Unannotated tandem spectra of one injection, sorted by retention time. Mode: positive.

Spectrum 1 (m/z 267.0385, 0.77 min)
mz,intensity
98.9821,27
99.0505,16
112.9912,23
130.0533,16
157.0867,18
158.9988,62
161.0110,44
167.0256,19
177.0100,100
179.0258,34
181.0065,32
183.0129,16
185.0439,17
195.0202,77
202.0390,18
236.0711,16
242.0081,18
258.9747,18

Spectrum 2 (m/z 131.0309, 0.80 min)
mz,intensity
97.0301,5
112.9905,8
113.0588,9
113.9687,10
115.0742,10
131.0314,100

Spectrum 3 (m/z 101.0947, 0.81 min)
mz,intensity
83.0885,57
101.0946,100

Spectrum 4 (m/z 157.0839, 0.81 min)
mz,intensity
95.0831,18
102.0903,18
111.0805,14
111.1173,30
129.0912,22
138.1035,19
139.1137,11
140.9555,14
157.0816,100

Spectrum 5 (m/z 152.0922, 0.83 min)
mz,intensity
93.0692,15
110.0952,19
111.0437,20
133.1024,15
135.0493,20
135.0671,39
135.1007,100
135.9261,5
135.9489,17

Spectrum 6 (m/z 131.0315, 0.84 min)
mz,intensity
86.0606,11
87.0403,7
98.9999,12
131.0310,100

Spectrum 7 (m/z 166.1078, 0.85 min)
mz,intensity
91.0397,49
105.0312,39
107.0893,38
143.9993,13
147.9865,24
149.0785,18
149.1381,37
150.9910,5
166.1043,100

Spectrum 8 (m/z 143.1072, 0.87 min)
mz,intensity
97.0983,11
125.0945,26
143.1080,100

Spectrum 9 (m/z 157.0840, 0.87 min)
mz,intensity
121.1040,46
139.0350,44
139.1131,44
157.0828,100

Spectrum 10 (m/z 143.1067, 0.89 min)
mz,intensity
100.0440,11
101.0972,20
107.0893,9
125.0971,81
143.1049,100

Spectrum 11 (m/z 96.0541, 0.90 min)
mz,intensity
95.0488,35
95.0622,34
95.0930,48
96.0530,100

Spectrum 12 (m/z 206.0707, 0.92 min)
mz,intensity
81.0310,19
95.0462,6
99.0062,100
131.0051,10
131.0359,7
135.1237,6
163.0636,8
165.0904,8
165.9590,5
167.0319,4
171.1162,6
175.0230,22
189.1111,4
189.1611,8

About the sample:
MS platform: maXis
Study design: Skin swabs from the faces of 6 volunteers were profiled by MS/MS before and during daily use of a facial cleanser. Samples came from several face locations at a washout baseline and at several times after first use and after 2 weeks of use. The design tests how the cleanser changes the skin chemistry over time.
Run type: blank
Dataset: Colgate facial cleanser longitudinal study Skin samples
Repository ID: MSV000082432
